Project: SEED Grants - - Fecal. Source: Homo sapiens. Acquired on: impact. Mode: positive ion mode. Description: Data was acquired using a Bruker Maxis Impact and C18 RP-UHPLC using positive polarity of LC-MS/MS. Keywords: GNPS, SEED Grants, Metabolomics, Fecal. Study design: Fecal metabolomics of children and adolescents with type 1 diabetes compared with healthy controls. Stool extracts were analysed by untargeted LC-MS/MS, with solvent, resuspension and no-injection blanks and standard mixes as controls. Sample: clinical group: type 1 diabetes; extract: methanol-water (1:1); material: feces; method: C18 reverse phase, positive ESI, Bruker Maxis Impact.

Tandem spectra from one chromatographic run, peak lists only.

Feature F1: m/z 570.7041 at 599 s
Peak m/z,norm. int.
90.9751,12
117.0897,6
129.9867,7
158.9611,18
226.9474,16
240.9139,6
300.2846,10
337.0963,6
365.1286,8
389.2397,12
447.2801,9
505.3241,7
563.3665,9
570.7048,999

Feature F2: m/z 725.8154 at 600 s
Peak m/z,norm. int.
117.0899,15
175.1285,17
226.9473,24
320.8586,15
496.3178,20
505.3259,15
679.4366,17
722.4561,29
722.5417,37
722.7849,14
722.9534,28
723.2071,25
723.4535,31
723.5508,16
723.6961,16
723.9738,22
724.0923,15
725.8143,999

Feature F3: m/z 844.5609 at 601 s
Peak m/z,norm. int.
117.0884,6
389.2427,7
447.2812,7
505.3226,7
563.3606,8
621.4012,9
679.4474,8
737.4827,6
841.5584,17
841.8956,27
842.2300,22
842.5659,12
844.5607,999

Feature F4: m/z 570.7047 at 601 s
Peak m/z,norm. int.
158.9616,7
226.9471,14
322.8589,6
365.1333,5
389.2417,8
447.2816,7
570.7046,999

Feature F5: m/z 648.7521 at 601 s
Peak m/z,norm. int.
164.9182,41
337.0971,999
338.1015,138
645.4814,42
648.7507,891

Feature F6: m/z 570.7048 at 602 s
Peak m/z,norm. int.
158.9600,6
226.9462,10
322.8589,5
447.2823,9
505.3206,5
570.7039,999

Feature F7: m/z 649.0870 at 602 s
Peak m/z,norm. int.
226.9443,56
337.0977,999
338.1020,155
647.4456,45
649.0846,902

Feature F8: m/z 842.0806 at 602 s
Peak m/z,norm. int.
99.0796,235
117.0883,643
157.1007,375
157.1200,313
175.1289,416
186.1201,417
215.1411,377
226.9465,215
233.1689,297
244.1625,216
389.2423,716
447.2823,926
448.2856,292
505.3227,999
506.3230,268
561.3470,191
563.3612,821
564.3677,269
621.4047,772
622.4034,279
679.4402,901
680.4471,347
737.4815,734
738.4855,233
795.5204,559
796.5223,237
839.5485,336
840.5489,230
842.0905,222

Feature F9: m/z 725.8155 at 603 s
Peak m/z,norm. int.
117.0898,20
175.1298,20
226.9455,27
247.8271,19
380.7379,22
409.2603,27
467.2942,19
505.3203,20
554.3427,21
621.3948,18
679.4430,24
722.0766,19
722.4573,47
722.8163,20
722.9594,20
723.1996,44
723.4487,63
723.5833,18
723.7218,20
723.9618,25
724.1169,22
724.2386,22
725.8131,999

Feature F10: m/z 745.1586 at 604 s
Peak m/z,norm. int.
175.1302,13
226.9457,18
380.2399,13
389.2401,9
409.2558,17
438.2763,17
467.2971,15
496.3172,14
496.8221,10
525.3347,16
525.8373,14
554.3641,11
554.8566,9
725.4833,22
725.8154,36
726.1470,22
726.7958,20
727.1383,17
737.4755,14
741.4730,95
741.8086,167
741.9861,15
742.1442,141
742.2327,11
742.4775,59
742.7612,10
742.8156,18
742.9947,12
743.1425,10
743.4516,12
745.1594,999

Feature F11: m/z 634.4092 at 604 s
Peak m/z,norm. int.
90.9757,71
158.9604,148
197.1132,17
226.9458,348
227.9487,16
446.2723,15
447.2836,19
506.3144,16
631.4164,38
631.6453,51
631.8967,35
632.4189,33
634.4105,999

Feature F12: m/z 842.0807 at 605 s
Peak m/z,norm. int.
117.0896,471
157.1008,413
157.1186,303
175.1294,757
186.1201,534
226.9476,369
233.1702,323
244.1604,218
313.1909,231
331.2018,286
389.2414,915
447.2799,890
448.2885,199
505.3197,770
506.3253,206
563.3600,999
564.3635,376
621.4012,990
622.4012,363
679.4425,761
680.4478,415
737.4816,594
738.4914,333
795.5190,589
796.5235,295
838.5397,222
839.5467,389
840.5608,219
842.0803,224

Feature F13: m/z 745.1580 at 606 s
Peak m/z,norm. int.
265.9560,12
351.2171,10
380.2386,9
389.2441,10
409.2535,16
447.2802,10
467.2934,16
496.3158,16
505.3146,8
525.3386,12
554.3531,16
679.4462,10
725.4758,13
725.8094,23
726.1443,15
726.8000,20
727.1286,23
737.4769,9
741.4713,55
741.7266,10
741.8078,84
741.9887,12
742.1390,77
742.2346,10
742.4776,63
742.6725,10
742.8118,21
742.9920,19
743.2258,9
743.4658,16
745.1594,999

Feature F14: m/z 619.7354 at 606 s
Peak m/z,norm. int.
158.9590,14
164.9163,13
216.9163,27
218.9185,15
226.9475,39
309.3023,15
337.1006,17
371.2359,13
393.9612,21
415.9591,13
424.2644,16
455.9673,24
475.9782,20
477.9760,60
505.3159,14
539.9907,117
541.0012,19
558.0038,38
563.3707,15
616.5891,34
617.3986,20
617.8530,19
619.7334,999

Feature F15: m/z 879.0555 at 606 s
Peak m/z,norm. int.
844.5588,999
845.0598,868
845.5610,460
846.0604,180
846.5649,64

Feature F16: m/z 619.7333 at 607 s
Peak m/z,norm. int.
158.9621,17
164.9166,17
216.9191,33
226.9473,28
289.9330,15
311.9458,13
331.9433,18
351.9547,20
353.9496,13
389.2439,14
393.9652,18
413.9676,29
415.9587,27
455.9799,30
475.9774,52
477.9775,39
478.9791,17
539.9918,119
540.9933,19
557.9981,52
571.0330,22
616.3985,13
616.5817,26
617.3633,23
617.4062,34
617.5835,13
619.7345,999

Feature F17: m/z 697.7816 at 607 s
Peak m/z,norm. int.
90.9709,12
158.9581,16
216.9137,14
218.9142,15
226.9455,125
337.0993,14
409.7661,13
512.3128,16
563.3600,19
678.9224,18
679.1740,15
679.4260,38
679.9080,12
680.6307,15
694.4169,15
694.7454,16
694.9455,20
695.2043,38
695.4459,30
695.5082,13
695.6406,25
695.6893,17
696.0447,13
696.1097,19
696.2053,17
697.7815,999

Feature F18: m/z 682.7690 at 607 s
Peak m/z,norm. int.
216.9167,41
226.9483,52
337.0970,306
338.1022,129
365.1269,677
366.1304,248
367.1339,29
655.4440,27
679.1667,48
679.4294,165
679.5650,45
679.6785,54
679.9333,46
680.1769,32
680.4457,137
680.5803,33
680.6957,93
680.9576,58
681.2097,59
682.7717,999

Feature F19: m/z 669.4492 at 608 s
Peak m/z,norm. int.
129.9845,19
158.9615,36
226.9456,49
265.9578,15
648.7546,14
653.6658,16
656.9214,15
665.7547,13
665.9356,61
666.1903,100
666.4386,131
666.6856,84
666.9346,34
667.4291,35
667.6097,16
667.7585,52
667.9202,62
669.4484,999

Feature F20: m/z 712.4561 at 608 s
Peak m/z,norm. int.
216.9205,23
226.9457,46
232.9013,23
330.8791,35
365.1255,21
396.2331,21
398.8711,20
409.2497,21
505.3195,23
563.3585,25
621.3966,19
643.4026,21
683.1219,20
709.4357,50
709.7133,48
709.9701,47
710.0617,35
710.2144,29
710.4648,59
710.5484,24
710.7323,23
712.4576,999

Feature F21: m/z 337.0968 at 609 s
Peak m/z,norm. int.
132.9853,35
335.1730,163
335.2183,32
337.0973,999

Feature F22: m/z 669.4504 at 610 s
Peak m/z,norm. int.
158.9613,29
216.9175,23
226.9479,41
264.2629,13
265.9563,24
352.8295,13
651.6772,14
657.4172,14
665.3918,14
665.9370,50
666.1003,14
666.1896,97
666.4395,96
666.6203,19
666.6874,67
666.9388,22
667.1817,14
667.3727,18
667.4290,38
667.5259,14
667.6808,15
667.7576,47
667.9125,38
669.4468,999

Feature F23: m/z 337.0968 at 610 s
Peak m/z,norm. int.
132.9863,42
335.1784,168
337.0952,999

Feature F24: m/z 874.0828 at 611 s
Peak m/z,norm. int.
175.1297,7
186.1191,7
447.2796,8
505.3199,8
563.3655,8
621.4023,8
679.4391,8
737.4804,9
795.5210,7
844.5609,16
845.0547,14
853.5602,9
872.4982,6
872.5723,37
874.0814,999

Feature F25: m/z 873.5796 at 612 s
Peak m/z,norm. int.
186.1203,5
447.2841,8
505.3214,7
563.3619,9
621.3986,8
679.4440,8
737.4837,9
873.5804,999

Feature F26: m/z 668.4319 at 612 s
Peak m/z,norm. int.
129.9844,13
158.9609,14
218.9152,16
226.9483,56
410.2574,11
439.2692,12
664.3050,10
665.4503,25
665.9417,86
666.1905,96
666.3050,11
666.3490,10
666.4444,111
666.6047,11
666.6890,50
668.4319,999

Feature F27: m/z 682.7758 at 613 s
Peak m/z,norm. int.
158.9624,27
216.9170,46
226.9465,63
337.0990,167
338.0994,71
365.1278,437
366.1293,131
367.1352,31
666.1921,18
679.4377,84
679.5674,22
679.9264,19
680.4421,67
680.5702,18
680.6915,74
680.9480,70
681.2008,26
682.7725,999

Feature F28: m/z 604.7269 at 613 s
Peak m/z,norm. int.
117.0849,18
129.9859,28
132.9856,20
158.9608,23
197.9724,28
205.0731,16
216.9165,21
226.9482,47
265.9551,67
317.1670,35
318.1596,17
365.1240,23
371.2396,16
389.2401,21
447.2813,43
467.2915,16
505.3339,38
563.3630,33
601.4684,16
602.3633,27
602.4446,17
602.5148,17
602.5773,15
604.7264,999

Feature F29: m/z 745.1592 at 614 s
Peak m/z,norm. int.
117.0889,8
226.9466,9
351.2202,7
380.2371,12
389.2420,7
409.2580,9
438.2758,12
438.7837,6
447.2810,8
467.2943,13
467.7983,6
496.3177,11
496.8213,10
505.3229,6
525.3384,13
525.8340,7
554.3577,8
563.3593,10
679.4417,7
737.4785,15
741.9956,6
742.4865,10
742.7344,7
743.5281,6
745.1591,999

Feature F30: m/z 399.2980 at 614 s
Peak m/z,norm. int.
90.9720,20
129.9851,61
397.2787,23
399.2991,999
